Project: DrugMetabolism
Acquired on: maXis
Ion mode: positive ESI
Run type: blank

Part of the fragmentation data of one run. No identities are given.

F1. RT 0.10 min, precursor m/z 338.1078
| m/z | rel. int. |
|---|---|
| 217.1308 | 18 |
| 230.8737 | 18 |
| 252.8352 | 24 |
| 274.8860 | 17 |
| 279.8434 | 15 |
| 294.2407 | 14 |
| 295.9204 | 22 |
| 303.3568 | 26 |
| 308.9073 | 23 |
| 309.1353 | 23 |
| 312.8551 | 18 |
| 315.1286 | 20 |
| 315.9097 | 17 |
| 338.1097 | 100 |

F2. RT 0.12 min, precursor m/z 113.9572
| m/z | rel. int. |
|---|---|
| 85.0611 | 7 |
| 90.9435 | 100 |
| 96.0405 | 8 |
| 100.9360 | 19 |
| 108.9536 | 15 |
| 113.9586 | 100 |

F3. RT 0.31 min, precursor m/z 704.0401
| m/z | rel. int. |
|---|---|
| 84.0770 | 3 |
| 463.1760 | 2 |
| 503.6946 | 2 |
| 539.9730 | 2 |
| 555.8535 | 2 |
| 565.9166 | 2 |
| 602.0227 | 4 |
| 608.2532 | 2 |
| 636.8079 | 2 |
| 644.0089 | 100 |
| 644.4417 | 2 |
| 645.0138 | 15 |
| 646.0146 | 3 |
| 701.9734 | 2 |

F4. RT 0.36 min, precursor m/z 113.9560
| m/z | rel. int. |
|---|---|
| 90.9449 | 100 |
| 92.9477 | 9 |
| 100.9373 | 29 |
| 108.9539 | 44 |
| 110.0225 | 12 |

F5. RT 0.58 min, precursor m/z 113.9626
| m/z | rel. int. |
|---|---|
| 90.9404 | 43 |
| 91.9441 | 11 |
| 100.9402 | 10 |
| 108.9513 | 6 |
| 113.9595 | 100 |

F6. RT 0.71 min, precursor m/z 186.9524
| m/z | rel. int. |
|---|---|
| 113.9657 | 10 |
| 128.9476 | 10 |
| 136.9648 | 11 |
| 144.9936 | 13 |
| 146.9579 | 10 |
| 149.9741 | 11 |
| 158.9139 | 13 |
| 159.9639 | 20 |
| 163.9363 | 49 |
| 163.9679 | 19 |
| 164.9811 | 10 |
| 181.9490 | 100 |
| 182.0334 | 13 |
| 183.9853 | 12 |

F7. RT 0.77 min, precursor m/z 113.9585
| m/z | rel. int. |
|---|---|
| 90.9434 | 100 |
| 100.9393 | 13 |
| 108.9543 | 31 |
| 113.9607 | 92 |

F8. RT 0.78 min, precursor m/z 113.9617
| m/z | rel. int. |
|---|---|
| 90.9435 | 55 |
| 100.0050 | 9 |
| 108.9566 | 5 |
| 113.9598 | 100 |

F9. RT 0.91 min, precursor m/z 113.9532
| m/z | rel. int. |
|---|---|
| 90.9431 | 100 |
| 91.9439 | 8 |
| 93.9492 | 7 |
| 100.9401 | 29 |
| 108.9529 | 43 |

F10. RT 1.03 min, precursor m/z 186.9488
| m/z | rel. int. |
|---|---|
| 100.9788 | 11 |
| 105.9273 | 10 |
| 123.9401 | 12 |
| 128.9451 | 30 |
| 134.9561 | 9 |
| 141.9568 | 11 |
| 159.9666 | 13 |
| 163.0004 | 8 |
| 163.9373 | 37 |
| 163.9559 | 19 |
| 175.0353 | 9 |
| 175.9493 | 7 |
| 177.9758 | 10 |
| 181.9496 | 100 |

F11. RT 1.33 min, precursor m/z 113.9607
| m/z | rel. int. |
|---|---|
| 90.9426 | 48 |
| 100.9368 | 7 |
| 113.9600 | 100 |

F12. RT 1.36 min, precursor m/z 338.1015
| m/z | rel. int. |
|---|---|
| 101.0539 | 89 |
| 127.9853 | 67 |
| 173.9605 | 70 |
| 220.9054 | 59 |
| 234.8144 | 59 |
| 241.0832 | 93 |
| 278.9114 | 89 |
| 314.8844 | 74 |
| 321.1154 | 67 |
| 325.9053 | 100 |

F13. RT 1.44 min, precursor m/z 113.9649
| m/z | rel. int. |
|---|---|
| 90.9436 | 100 |
| 100.0036 | 15 |
| 100.9399 | 60 |
| 110.9608 | 25 |

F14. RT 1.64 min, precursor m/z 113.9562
| m/z | rel. int. |
|---|---|
| 90.9414 | 85 |
| 100.9380 | 17 |
| 108.9527 | 13 |
| 113.9595 | 100 |

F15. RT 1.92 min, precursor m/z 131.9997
| m/z | rel. int. |
|---|---|
| 84.9584 | 13 |
| 90.9456 | 22 |
| 100.9385 | 11 |
| 103.9392 | 7 |
| 104.0042 | 8 |
| 107.9458 | 8 |
| 108.0014 | 9 |
| 113.9597 | 100 |
| 114.0499 | 13 |
| 114.9742 | 8 |
| 122.0170 | 14 |
| 132.0023 | 9 |

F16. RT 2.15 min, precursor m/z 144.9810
| m/z | rel. int. |
|---|---|
| 84.9272 | 6 |
| 84.9530 | 11 |
| 116.9710 | 5 |
| 118.9352 | 6 |
| 119.9487 | 5 |
| 120.9744 | 6 |
| 121.9614 | 100 |
| 122.0143 | 18 |
| 123.1071 | 5 |
| 124.0811 | 5 |
| 127.0258 | 7 |
| 131.9563 | 10 |
| 139.0070 | 5 |
| 144.9801 | 27 |

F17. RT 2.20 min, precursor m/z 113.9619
| m/z | rel. int. |
|---|---|
| 90.9433 | 75 |
| 91.9504 | 3 |
| 100.9391 | 9 |
| 108.9538 | 22 |
| 113.9588 | 100 |

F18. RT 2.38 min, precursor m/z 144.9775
| m/z | rel. int. |
|---|---|
| 104.0044 | 5 |
| 121.9635 | 100 |
| 122.9620 | 7 |
| 131.9574 | 11 |
| 140.0433 | 9 |

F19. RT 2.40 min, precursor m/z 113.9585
| m/z | rel. int. |
|---|---|
| 90.9437 | 100 |
| 91.9435 | 3 |
| 100.9398 | 17 |
| 108.9526 | 12 |
| 111.9661 | 3 |
| 113.9598 | 97 |

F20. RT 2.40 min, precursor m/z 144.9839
| m/z | rel. int. |
|---|---|
| 98.9757 | 15 |
| 105.0085 | 6 |
| 119.9436 | 7 |
| 121.9632 | 100 |
| 122.0153 | 9 |
| 126.9459 | 7 |
| 131.9606 | 11 |
| 132.9532 | 5 |
| 134.9097 | 5 |
| 136.9500 | 13 |

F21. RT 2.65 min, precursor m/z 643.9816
| m/z | rel. int. |
|---|---|
| 252.8750 | 28 |
| 288.8036 | 31 |
| 416.7864 | 56 |
| 428.4155 | 31 |
| 434.8710 | 33 |
| 445.4771 | 31 |
| 505.1599 | 29 |
| 519.1209 | 41 |
| 535.0180 | 31 |
| 567.0886 | 36 |
| 582.0366 | 31 |
| 594.3737 | 46 |
| 596.6846 | 35 |
| 602.0207 | 100 |

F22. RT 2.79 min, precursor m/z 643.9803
| m/z | rel. int. |
|---|---|
| 185.0826 | 29 |
| 342.8479 | 28 |
| 465.0734 | 28 |
| 469.3188 | 35 |
| 496.7849 | 34 |
| 499.7228 | 28 |
| 535.7927 | 40 |
| 575.3931 | 34 |
| 580.3823 | 30 |
| 621.6469 | 33 |
| 634.7909 | 39 |
| 640.9898 | 100 |
| 641.4463 | 51 |
| 641.5107 | 36 |

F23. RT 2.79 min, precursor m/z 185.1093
| m/z | rel. int. |
|---|---|
| 83.0867 | 2 |
| 113.9640 | 3 |
| 113.9782 | 3 |
| 115.9406 | 2 |
| 141.9563 | 9 |
| 143.9198 | 3 |
| 156.9557 | 3 |
| 159.9672 | 3 |
| 160.9694 | 11 |
| 161.9680 | 5 |
| 179.9786 | 5 |
| 181.9450 | 6 |
| 182.1216 | 3 |
| 185.1132 | 100 |

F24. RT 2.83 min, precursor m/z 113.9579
| m/z | rel. int. |
|---|---|
| 90.9418 | 63 |
| 100.9391 | 10 |
| 102.0002 | 3 |
| 102.9619 | 3 |
| 108.9544 | 14 |
| 113.9602 | 100 |

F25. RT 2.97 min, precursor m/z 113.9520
| m/z | rel. int. |
|---|---|
| 88.9930 | 6 |
| 90.9431 | 100 |
| 100.9394 | 28 |
| 108.9524 | 5 |

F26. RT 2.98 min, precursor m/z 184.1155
| m/z | rel. int. |
|---|---|
| 97.9670 | 7 |
| 112.9556 | 9 |
| 113.9593 | 25 |
| 118.9374 | 6 |
| 131.9722 | 21 |
| 141.9567 | 52 |
| 142.9569 | 7 |
| 148.9748 | 8 |
| 153.9581 | 6 |
| 159.9669 | 100 |
| 160.9682 | 16 |
| 161.0962 | 8 |
| 177.9785 | 10 |
| 184.1121 | 16 |

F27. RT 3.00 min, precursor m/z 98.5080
| m/z | rel. int. |
|---|---|
| 77.9906 | 7 |
| 86.0035 | 6 |
| 87.0000 | 86 |
| 95.0068 | 6 |
| 96.0054 | 100 |

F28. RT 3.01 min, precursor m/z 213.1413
| m/z | rel. int. |
|---|---|
| 97.0413 | 9 |
| 105.9344 | 8 |
| 125.9821 | 8 |
| 131.9690 | 8 |
| 133.9286 | 10 |
| 139.0711 | 8 |
| 145.0485 | 10 |
| 149.9404 | 20 |
| 172.9502 | 10 |
| 195.1015 | 12 |
| 195.1284 | 17 |
| 197.1084 | 14 |
| 201.9509 | 11 |
| 213.1408 | 100 |

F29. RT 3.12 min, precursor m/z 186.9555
| m/z | rel. int. |
|---|---|
| 77.0010 | 10 |
| 93.0305 | 10 |
| 105.9268 | 11 |
| 127.0888 | 26 |
| 128.9461 | 25 |
| 131.9720 | 9 |
| 145.1040 | 17 |
| 153.9531 | 18 |
| 159.9676 | 12 |
| 162.9990 | 21 |
| 163.1131 | 100 |
| 163.9387 | 34 |
| 181.1259 | 20 |
| 181.9485 | 56 |

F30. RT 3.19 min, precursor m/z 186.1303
| m/z | rel. int. |
|---|---|
| 102.9504 | 11 |
| 107.0506 | 14 |
| 127.0918 | 13 |
| 128.9475 | 15 |
| 134.9583 | 13 |
| 141.9604 | 11 |
| 145.1045 | 28 |
| 161.9991 | 11 |
| 163.0025 | 16 |
| 163.1130 | 100 |
| 163.9378 | 16 |
| 181.1197 | 21 |
| 181.9517 | 24 |
| 186.1287 | 19 |

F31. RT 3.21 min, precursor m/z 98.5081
| m/z | rel. int. |
|---|---|
| 77.9922 | 18 |
| 86.9993 | 100 |
| 90.9422 | 8 |
| 96.0044 | 45 |

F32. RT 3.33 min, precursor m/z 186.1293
| m/z | rel. int. |
|---|---|
| 100.0611 | 6 |
| 115.9574 | 8 |
| 118.9406 | 9 |
| 127.0912 | 16 |
| 133.9725 | 9 |
| 141.9534 | 8 |
| 145.1003 | 23 |
| 145.9310 | 8 |
| 161.9692 | 17 |
| 163.1126 | 100 |
| 163.9373 | 8 |
| 164.8534 | 7 |
| 181.1250 | 27 |
| 181.9476 | 8 |

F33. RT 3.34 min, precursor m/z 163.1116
| m/z | rel. int. |
|---|---|
| 83.0436 | 23 |
| 89.0560 | 30 |
| 98.0096 | 24 |
| 105.0277 | 27 |
| 122.0114 | 24 |
| 127.0945 | 24 |
| 128.0461 | 30 |
| 137.0523 | 100 |
| 140.0595 | 50 |
| 149.0624 | 49 |
| 151.0637 | 32 |
| 152.0396 | 28 |
| 160.0707 | 26 |
| 163.1120 | 72 |

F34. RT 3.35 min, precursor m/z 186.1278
| m/z | rel. int. |
|---|---|
| 118.9410 | 8 |
| 119.9750 | 8 |
| 127.0898 | 14 |
| 128.9467 | 7 |
| 132.9688 | 8 |
| 145.1021 | 25 |
| 159.9629 | 8 |
| 163.1127 | 100 |
| 163.9364 | 7 |
| 163.9577 | 7 |
| 164.1163 | 12 |
| 181.1207 | 50 |
| 181.9509 | 12 |
| 186.1277 | 25 |

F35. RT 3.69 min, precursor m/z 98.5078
| m/z | rel. int. |
|---|---|
| 77.9953 | 9 |
| 86.0009 | 9 |
| 86.9996 | 85 |
| 96.0050 | 100 |

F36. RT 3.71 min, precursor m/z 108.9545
| m/z | rel. int. |
|---|---|
| 77.9937 | 15 |
| 86.0049 | 12 |
| 86.9999 | 100 |
| 90.9407 | 5 |
| 95.0083 | 7 |
| 96.0057 | 70 |
| 99.9453 | 7 |

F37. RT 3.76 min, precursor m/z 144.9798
| m/z | rel. int. |
|---|---|
| 84.9514 | 4 |
| 115.9602 | 10 |
| 121.9622 | 100 |
| 122.0164 | 6 |
| 123.9639 | 11 |
| 131.9570 | 18 |
| 132.9610 | 4 |
| 144.9768 | 16 |

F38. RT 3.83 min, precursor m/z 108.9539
| m/z | rel. int. |
|---|---|
| 77.9962 | 12 |
| 86.0005 | 17 |
| 86.9994 | 100 |
| 90.9416 | 12 |
| 95.0094 | 11 |
| 96.0051 | 53 |
| 99.9442 | 7 |
| 105.0101 | 6 |

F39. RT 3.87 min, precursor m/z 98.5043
| m/z | rel. int. |
|---|---|
| 87.0005 | 100 |
| 87.9923 | 8 |
| 90.9443 | 8 |
| 95.0064 | 16 |
| 95.9860 | 13 |
| 96.0053 | 97 |

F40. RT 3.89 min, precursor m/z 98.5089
| m/z | rel. int. |
|---|---|
| 77.9937 | 5 |
| 86.9995 | 100 |
| 88.0004 | 7 |
| 90.9436 | 13 |
| 95.0071 | 13 |
| 96.0051 | 74 |
| 96.0823 | 4 |
| 97.0028 | 6 |

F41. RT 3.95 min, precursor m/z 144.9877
| m/z | rel. int. |
|---|---|
| 84.9533 | 3 |
| 93.9511 | 4 |
| 97.9634 | 3 |
| 101.9359 | 4 |
| 118.9601 | 4 |
| 121.9620 | 100 |
| 122.0176 | 3 |
| 125.9821 | 3 |
| 131.9607 | 11 |
| 135.9433 | 2 |

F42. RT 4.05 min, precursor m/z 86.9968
| m/z | rel. int. |
|---|---|
| 77.9948 | 19 |
| 86.9984 | 100 |

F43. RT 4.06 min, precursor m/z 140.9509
| m/z | rel. int. |
|---|---|
| 90.9419 | 100 |
| 97.9635 | 40 |
| 99.9437 | 14 |
| 106.9369 | 9 |
| 112.9516 | 18 |
| 113.9585 | 90 |
| 117.9594 | 12 |
| 124.9507 | 14 |
| 130.9627 | 36 |
| 131.9549 | 10 |
| 131.9724 | 66 |
| 132.9129 | 9 |
| 136.9518 | 16 |
| 140.9473 | 50 |

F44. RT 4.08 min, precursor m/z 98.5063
| m/z | rel. int. |
|---|---|
| 77.9946 | 8 |
| 86.0034 | 9 |
| 86.9991 | 79 |
| 90.9459 | 3 |
| 96.0054 | 100 |
| 97.0042 | 14 |

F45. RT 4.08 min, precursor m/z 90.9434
| m/z | rel. int. |
|---|---|
| 77.9954 | 19 |
| 78.9944 | 30 |
| 87.0002 | 100 |
| 88.0001 | 24 |

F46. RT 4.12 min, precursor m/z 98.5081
| m/z | rel. int. |
|---|---|
| 77.9900 | 9 |
| 82.9857 | 11 |
| 86.9994 | 100 |
| 88.9298 | 9 |
| 95.0076 | 14 |
| 95.9796 | 16 |
| 96.0015 | 26 |

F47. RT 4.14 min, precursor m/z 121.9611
| m/z | rel. int. |
|---|---|
| 89.9358 | 16 |
| 90.9428 | 32 |
| 98.9361 | 7 |
| 99.9425 | 32 |
| 100.9384 | 6 |
| 100.9529 | 9 |
| 107.9471 | 13 |
| 108.9541 | 6 |
| 113.9595 | 100 |
| 117.9522 | 13 |
| 121.9620 | 10 |

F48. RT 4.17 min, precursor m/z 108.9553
| m/z | rel. int. |
|---|---|
| 77.9937 | 11 |
| 86.0026 | 12 |
| 86.9994 | 100 |
| 88.9503 | 6 |
| 90.9421 | 16 |
| 95.0064 | 17 |
| 96.0051 | 70 |
| 99.0096 | 23 |
| 99.9448 | 16 |
| 105.0110 | 9 |
| 108.9556 | 5 |

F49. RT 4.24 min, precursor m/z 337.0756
| m/z | rel. int. |
|---|---|
| 131.9181 | 61 |
| 161.9642 | 73 |
| 235.8964 | 98 |
| 237.8837 | 59 |
| 242.8183 | 88 |
| 250.8431 | 59 |
| 255.9106 | 95 |
| 262.9970 | 83 |
| 271.9218 | 100 |
| 275.1199 | 78 |
| 277.1217 | 66 |
| 291.8657 | 59 |
| 332.6661 | 76 |
| 335.2645 | 59 |

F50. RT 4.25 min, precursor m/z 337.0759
| m/z | rel. int. |
|---|---|
| 160.9610 | 20 |
| 174.9785 | 16 |
| 200.0796 | 16 |
| 215.8510 | 16 |
| 243.8245 | 16 |
| 268.8674 | 15 |
| 272.8564 | 17 |
| 292.9165 | 13 |
| 293.1387 | 12 |
| 307.8476 | 12 |
| 315.8784 | 13 |
| 318.8736 | 13 |
| 323.8805 | 14 |
| 337.0735 | 100 |

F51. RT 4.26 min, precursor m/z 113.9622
| m/z | rel. int. |
|---|---|
| 80.9912 | 1 |
| 88.9490 | 1 |
| 88.9973 | 1 |
| 90.9438 | 59 |
| 90.9994 | 2 |
| 100.9389 | 10 |
| 104.9484 | 1 |
| 108.9551 | 18 |
| 110.9553 | 1 |
| 113.9602 | 100 |

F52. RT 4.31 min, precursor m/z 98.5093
| m/z | rel. int. |
|---|---|
| 77.9995 | 7 |
| 86.0030 | 10 |
| 86.9993 | 100 |
| 90.9463 | 3 |
| 92.9410 | 3 |
| 96.0046 | 85 |
| 97.0056 | 4 |

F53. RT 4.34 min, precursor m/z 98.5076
| m/z | rel. int. |
|---|---|
| 82.9918 | 28 |
| 86.0020 | 14 |
| 86.9993 | 100 |
| 96.0044 | 51 |
| 97.0044 | 11 |

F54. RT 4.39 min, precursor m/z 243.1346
| m/z | rel. int. |
|---|---|
| 95.0124 | 9 |
| 105.0296 | 7 |
| 113.9550 | 7 |
| 120.9539 | 11 |
| 148.9967 | 10 |
| 159.9710 | 7 |
| 160.9654 | 8 |
| 194.9766 | 8 |
| 198.8532 | 8 |
| 201.1626 | 8 |
| 203.9681 | 7 |
| 204.1211 | 9 |
| 204.2262 | 9 |
| 243.1349 | 100 |

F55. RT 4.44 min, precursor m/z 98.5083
| m/z | rel. int. |
|---|---|
| 86.0022 | 9 |
| 86.9996 | 68 |
| 90.9261 | 2 |
| 90.9405 | 3 |
| 95.0122 | 5 |
| 96.0048 | 100 |
| 97.0031 | 2 |

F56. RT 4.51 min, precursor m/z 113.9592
| m/z | rel. int. |
|---|---|
| 89.9961 | 2 |
| 90.9432 | 54 |
| 91.9170 | 1 |
| 91.9444 | 1 |
| 99.9324 | 3 |
| 100.9402 | 15 |
| 101.0057 | 2 |
| 102.9542 | 2 |
| 108.9558 | 15 |
| 113.9601 | 100 |

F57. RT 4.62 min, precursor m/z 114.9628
| m/z | rel. int. |
|---|---|
| 90.9427 | 100 |
| 90.9942 | 3 |
| 91.9469 | 3 |
| 92.9407 | 2 |
| 100.9390 | 19 |
| 108.9536 | 20 |
| 109.9554 | 2 |
| 114.9618 | 13 |

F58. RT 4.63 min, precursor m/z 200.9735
| m/z | rel. int. |
|---|---|
| 128.9493 | 32 |
| 130.9534 | 16 |
| 132.9718 | 12 |
| 134.9804 | 13 |
| 149.9812 | 10 |
| 153.9582 | 13 |
| 158.9630 | 15 |
| 159.9654 | 33 |
| 160.9649 | 35 |
| 171.9662 | 17 |
| 176.9561 | 20 |
| 177.9774 | 100 |
| 178.9717 | 19 |
| 200.9717 | 53 |

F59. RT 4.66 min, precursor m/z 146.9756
| m/z | rel. int. |
|---|---|
| 121.9632 | 19 |
| 123.9611 | 100 |
| 124.0049 | 12 |
| 128.9473 | 6 |
| 133.9603 | 11 |

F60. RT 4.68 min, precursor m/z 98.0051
| m/z | rel. int. |
|---|---|
| 77.9944 | 5 |
| 82.9945 | 11 |
| 86.0020 | 16 |
| 86.9996 | 100 |
| 87.9846 | 7 |
| 90.9421 | 9 |
| 95.0196 | 5 |
| 96.0053 | 75 |

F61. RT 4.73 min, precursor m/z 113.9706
| m/z | rel. int. |
|---|---|
| 82.9888 | 3 |
| 89.9989 | 3 |
| 90.9432 | 100 |
| 100.9383 | 15 |
| 101.9365 | 2 |
| 108.0069 | 2 |
| 108.9541 | 20 |

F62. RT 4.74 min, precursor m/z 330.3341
| m/z | rel. int. |
|---|---|
| 201.8794 | 4 |
| 202.8805 | 4 |
| 204.9839 | 6 |
| 220.9815 | 4 |
| 246.8574 | 8 |
| 256.1327 | 6 |
| 258.8558 | 6 |
| 265.8701 | 7 |
| 272.8735 | 7 |
| 279.0031 | 6 |
| 282.8821 | 35 |
| 297.3568 | 6 |
| 309.8408 | 5 |
| 330.3351 | 100 |

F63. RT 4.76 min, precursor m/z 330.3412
| m/z | rel. int. |
|---|---|
| 96.0097 | 18 |
| 119.9478 | 19 |
| 124.1173 | 17 |
| 127.9434 | 21 |
| 149.0586 | 30 |
| 172.0343 | 25 |
| 179.9746 | 18 |
| 218.8835 | 32 |
| 246.8654 | 40 |
| 258.8632 | 24 |
| 264.8690 | 58 |
| 282.8827 | 100 |
| 283.8791 | 18 |
| 325.8806 | 21 |

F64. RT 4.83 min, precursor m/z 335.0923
| m/z | rel. int. |
|---|---|
| 96.0845 | 58 |
| 113.9595 | 56 |
| 125.0880 | 51 |
| 149.9377 | 69 |
| 163.1063 | 100 |
| 226.8486 | 51 |
| 248.8660 | 51 |
| 254.8926 | 47 |
| 260.0129 | 49 |
| 279.8309 | 64 |
| 288.0314 | 47 |
| 295.0895 | 47 |
| 315.0455 | 60 |
| 335.0927 | 71 |

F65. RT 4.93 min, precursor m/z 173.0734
| m/z | rel. int. |
|---|---|
| 125.9828 | 8 |
| 131.9271 | 80 |
| 131.9978 | 5 |
| 140.9482 | 6 |
| 144.9828 | 9 |
| 148.9765 | 7 |
| 149.9375 | 100 |
| 150.0131 | 12 |
| 150.9402 | 8 |
| 151.9281 | 9 |
| 154.9650 | 6 |
| 167.9512 | 27 |
| 168.9483 | 6 |
| 169.9446 | 12 |

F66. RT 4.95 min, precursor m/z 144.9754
| m/z | rel. int. |
|---|---|
| 102.9669 | 3 |
| 103.9395 | 1 |
| 117.9348 | 1 |
| 121.9623 | 100 |
| 122.9670 | 4 |
| 123.8396 | 1 |
| 123.9633 | 5 |
| 131.9588 | 16 |
| 132.9632 | 4 |
| 133.9275 | 2 |

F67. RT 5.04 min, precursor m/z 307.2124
| m/z | rel. int. |
|---|---|
| 121.0093 | 7 |
| 137.0065 | 17 |
| 153.0064 | 5 |
| 155.0153 | 5 |
| 171.0117 | 12 |
| 223.1164 | 26 |
| 234.8851 | 5 |
| 239.1161 | 21 |
| 240.1180 | 5 |
| 241.0271 | 4 |
| 241.1123 | 9 |
| 291.2195 | 5 |
| 305.1592 | 37 |
| 307.2142 | 100 |

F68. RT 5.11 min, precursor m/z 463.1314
| m/z | rel. int. |
|---|---|
| 168.0577 | 8 |
| 223.0635 | 100 |
| 224.0620 | 27 |
| 225.0540 | 36 |
| 226.0437 | 23 |
| 227.0427 | 19 |
| 281.0500 | 15 |
| 285.0078 | 21 |
| 297.0817 | 24 |
| 298.0875 | 18 |
| 299.0634 | 97 |
| 300.0658 | 35 |
| 355.0668 | 23 |
| 371.1045 | 8 |

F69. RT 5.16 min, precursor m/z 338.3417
| m/z | rel. int. |
|---|---|
| 95.0813 | 46 |
| 121.0924 | 42 |
| 150.9771 | 38 |
| 156.1095 | 42 |
| 156.1378 | 56 |
| 229.8510 | 40 |
| 258.8680 | 52 |
| 302.1093 | 38 |
| 303.3149 | 38 |
| 308.9086 | 56 |
| 309.0543 | 32 |
| 336.3433 | 54 |
| 338.3412 | 100 |

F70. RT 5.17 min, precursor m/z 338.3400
| m/z | rel. int. |
|---|---|
| 114.0869 | 67 |
| 123.0765 | 39 |
| 177.0388 | 67 |
| 184.9517 | 46 |
| 200.8504 | 54 |
| 218.8632 | 52 |
| 233.0954 | 39 |
| 235.8685 | 57 |
| 236.8765 | 50 |
| 257.2685 | 50 |
| 317.1219 | 39 |
| 321.3250 | 52 |
| 327.7755 | 74 |
| 338.3415 | 100 |

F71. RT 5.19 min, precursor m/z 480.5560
| m/z | rel. int. |
|---|---|
| 90.9713 | 70 |
| 191.1004 | 67 |
| 223.1072 | 85 |
| 235.2041 | 73 |
| 256.3175 | 91 |
| 365.1617 | 73 |
| 387.3623 | 61 |
| 398.7560 | 85 |
| 411.0427 | 100 |
| 418.1331 | 85 |
| 427.2107 | 67 |
| 439.1939 | 70 |
| 441.1620 | 73 |
| 442.0111 | 61 |

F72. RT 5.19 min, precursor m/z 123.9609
| m/z | rel. int. |
|---|---|
| 90.9442 | 14 |
| 99.9519 | 16 |
| 113.9580 | 11 |
| 115.9598 | 19 |
| 117.9523 | 18 |
| 123.9617 | 100 |

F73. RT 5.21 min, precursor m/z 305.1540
| m/z | rel. int. |
|---|---|
| 80.9412 | 41 |
| 91.0507 | 69 |
| 95.0805 | 69 |
| 138.9870 | 52 |
| 201.1525 | 43 |
| 229.8629 | 52 |
| 237.1235 | 57 |
| 255.8724 | 38 |
| 284.1078 | 57 |
| 287.1100 | 50 |
| 299.8835 | 45 |
| 301.8086 | 100 |
| 303.1450 | 79 |
| 303.3141 | 69 |

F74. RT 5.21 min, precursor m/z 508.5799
| m/z | rel. int. |
|---|---|
| 169.0435 | 3 |
| 179.0631 | 4 |
| 263.1128 | 5 |
| 295.0042 | 3 |
| 447.3900 | 4 |
| 451.2766 | 5 |
| 463.2527 | 6 |
| 467.0571 | 4 |
| 469.1385 | 5 |
| 470.9059 | 3 |
| 471.2402 | 4 |
| 487.9677 | 3 |
| 508.5824 | 100 |

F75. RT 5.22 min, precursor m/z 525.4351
| m/z | rel. int. |
|---|---|
| 111.0411 | 11 |
| 268.8269 | 9 |
| 271.1271 | 11 |
| 395.2405 | 9 |
| 397.3529 | 8 |
| 485.2325 | 10 |
| 486.8350 | 10 |
| 487.5969 | 10 |
| 507.4242 | 22 |
| 509.3843 | 10 |
| 511.6550 | 13 |
| 522.5974 | 17 |
| 523.6026 | 16 |
| 525.4316 | 100 |

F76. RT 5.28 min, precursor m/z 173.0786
| m/z | rel. int. |
|---|---|
| 131.9225 | 5 |
| 133.9276 | 13 |
| 149.9361 | 5 |
| 153.9548 | 12 |
| 161.9789 | 6 |
| 173.0771 | 100 |

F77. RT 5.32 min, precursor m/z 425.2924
| m/z | rel. int. |
|---|---|
| 109.0971 | 4 |
| 137.1178 | 7 |
| 195.0681 | 5 |
| 250.9039 | 5 |
| 325.2118 | 5 |
| 364.8872 | 5 |
| 365.1627 | 4 |
| 387.7924 | 6 |
| 405.2801 | 5 |
| 407.7743 | 4 |
| 410.2196 | 5 |
| 411.4431 | 5 |
| 423.1622 | 4 |
| 425.2896 | 100 |

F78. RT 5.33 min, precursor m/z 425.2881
| m/z | rel. int. |
|---|---|
| 124.0432 | 7 |
| 181.9868 | 10 |
| 196.9903 | 8 |
| 241.0982 | 6 |
| 255.1200 | 7 |
| 309.1474 | 9 |
| 312.2955 | 7 |
| 347.1187 | 8 |
| 352.8041 | 8 |
| 365.1319 | 6 |
| 374.1123 | 11 |
| 386.0828 | 6 |
| 423.2288 | 8 |
| 425.2920 | 100 |

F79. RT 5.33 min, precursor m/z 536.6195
| m/z | rel. int. |
|---|---|
| 173.0739 | 6 |
| 184.8951 | 8 |
| 209.9448 | 5 |
| 214.0047 | 5 |
| 225.0369 | 8 |
| 237.8882 | 6 |
| 238.9730 | 6 |
| 255.1950 | 7 |
| 282.2744 | 8 |
| 283.3230 | 7 |
| 414.8914 | 7 |
| 500.0761 | 6 |
| 534.4809 | 6 |
| 536.6136 | 100 |

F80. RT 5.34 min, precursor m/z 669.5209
| m/z | rel. int. |
|---|---|
| 115.0792 | 8 |
| 132.9782 | 11 |
| 152.0534 | 9 |
| 152.9938 | 9 |
| 239.1331 | 8 |
| 306.8844 | 8 |
| 309.2847 | 10 |
| 339.2270 | 15 |
| 507.4124 | 23 |
| 652.8688 | 9 |
| 666.4907 | 12 |
| 667.3237 | 10 |
| 667.5864 | 12 |
| 669.5292 | 100 |

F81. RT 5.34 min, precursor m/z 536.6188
| m/z | rel. int. |
|---|---|
| 163.0735 | 11 |
| 212.0254 | 8 |
| 213.0099 | 10 |
| 227.9162 | 6 |
| 257.1450 | 6 |
| 298.8106 | 6 |
| 384.3481 | 10 |
| 475.8393 | 6 |
| 511.0223 | 6 |
| 533.5117 | 7 |
| 534.2574 | 6 |
| 534.2926 | 6 |
| 534.4977 | 18 |
| 536.6160 | 100 |

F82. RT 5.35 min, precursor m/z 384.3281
| m/z | rel. int. |
|---|---|
| 95.0124 | 10 |
| 181.0681 | 6 |
| 181.1588 | 9 |
| 190.9636 | 6 |
| 238.2065 | 5 |
| 248.9110 | 11 |
| 253.1111 | 6 |
| 273.0285 | 6 |
| 309.1435 | 7 |
| 320.0762 | 6 |
| 323.3051 | 7 |
| 339.1843 | 9 |
| 382.3333 | 14 |
| 384.3309 | 100 |

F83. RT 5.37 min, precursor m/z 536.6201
| m/z | rel. int. |
|---|---|
| 207.1044 | 7 |
| 214.9805 | 4 |
| 253.1060 | 5 |
| 355.0672 | 12 |
| 357.0587 | 5 |
| 373.0993 | 5 |
| 392.7390 | 4 |
| 397.1936 | 6 |
| 433.2332 | 6 |
| 469.7007 | 5 |
| 487.1429 | 6 |
| 508.9988 | 6 |
| 534.6130 | 6 |
| 536.6134 | 100 |

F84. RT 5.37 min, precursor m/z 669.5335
| m/z | rel. int. |
|---|---|
| 177.1049 | 6 |
| 339.2285 | 9 |
| 340.1592 | 7 |
| 347.2304 | 9 |
| 391.3079 | 10 |
| 416.1265 | 7 |
| 507.4173 | 19 |
| 508.3480 | 7 |
| 508.4135 | 13 |
| 581.4987 | 7 |
| 584.4155 | 8 |
| 644.5842 | 9 |
| 667.5233 | 17 |
| 669.5273 | 100 |

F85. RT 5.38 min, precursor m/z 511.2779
| m/z | rel. int. |
|---|---|
| 169.0839 | 3 |
| 234.0667 | 4 |
| 238.9617 | 4 |
| 253.0349 | 3 |
| 256.9772 | 4 |
| 328.0520 | 4 |
| 340.0487 | 4 |
| 341.0756 | 7 |
| 425.1624 | 3 |
| 473.2367 | 5 |
| 493.2655 | 11 |
| 495.2643 | 3 |
| 508.5810 | 100 |
| 509.5848 | 47 |

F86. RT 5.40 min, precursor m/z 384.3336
| m/z | rel. int. |
|---|---|
| 76.9978 | 6 |
| 135.9698 | 12 |
| 136.0448 | 6 |
| 141.1199 | 7 |
| 162.0421 | 6 |
| 253.0491 | 7 |
| 255.1153 | 6 |
| 275.0294 | 6 |
| 296.1459 | 6 |
| 334.0093 | 6 |
| 338.3259 | 7 |
| 352.2892 | 5 |
| 382.1078 | 8 |
| 384.3330 | 100 |

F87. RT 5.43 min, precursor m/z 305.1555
| m/z | rel. int. |
|---|---|
| 218.9377 | 10 |
| 223.9610 | 5 |
| 232.0422 | 5 |
| 283.9147 | 9 |
| 303.3042 | 4 |
| 305.1567 | 100 |

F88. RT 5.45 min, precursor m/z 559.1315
| m/z | rel. int. |
|---|---|
| 223.0625 | 3 |
| 224.0660 | 1 |
| 225.0624 | 1 |
| 226.0651 | 1 |
| 306.9897 | 1 |
| 355.0633 | 1 |
| 356.0678 | 1 |
| 357.0697 | 2 |
| 371.0985 | 2 |
| 373.0952 | 3 |
| 374.0968 | 2 |
| 375.1032 | 1 |
| 557.5825 | 1 |
| 559.1317 | 100 |

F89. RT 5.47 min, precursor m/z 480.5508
| m/z | rel. int. |
|---|---|
| 163.0711 | 5 |
| 192.0725 | 3 |
| 205.0798 | 3 |
| 213.1412 | 3 |
| 222.9074 | 3 |
| 289.9144 | 3 |
| 365.2099 | 3 |
| 377.9714 | 3 |
| 416.9962 | 3 |
| 432.1194 | 2 |
| 465.2077 | 3 |
| 474.3521 | 3 |
| 478.2680 | 3 |
| 480.5494 | 100 |

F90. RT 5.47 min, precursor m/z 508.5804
| m/z | rel. int. |
|---|---|
| 179.1443 | 4 |
| 228.0344 | 2 |
| 237.1118 | 2 |
| 251.1219 | 4 |
| 256.3058 | 2 |
| 261.8862 | 3 |
| 272.9837 | 3 |
| 367.1633 | 2 |
| 463.8016 | 3 |
| 489.2430 | 2 |
| 489.4071 | 3 |
| 495.4099 | 3 |
| 506.5616 | 4 |
| 508.5825 | 100 |

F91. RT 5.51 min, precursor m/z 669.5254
| m/z | rel. int. |
|---|---|
| 142.9396 | 4 |
| 145.0126 | 4 |
| 216.9894 | 4 |
| 229.0019 | 4 |
| 229.9922 | 5 |
| 388.9781 | 5 |
| 472.8462 | 4 |
| 507.4043 | 5 |
| 508.4209 | 6 |
| 603.4993 | 6 |
| 653.4968 | 6 |
| 667.5158 | 4 |
| 667.5709 | 11 |
| 669.5238 | 100 |
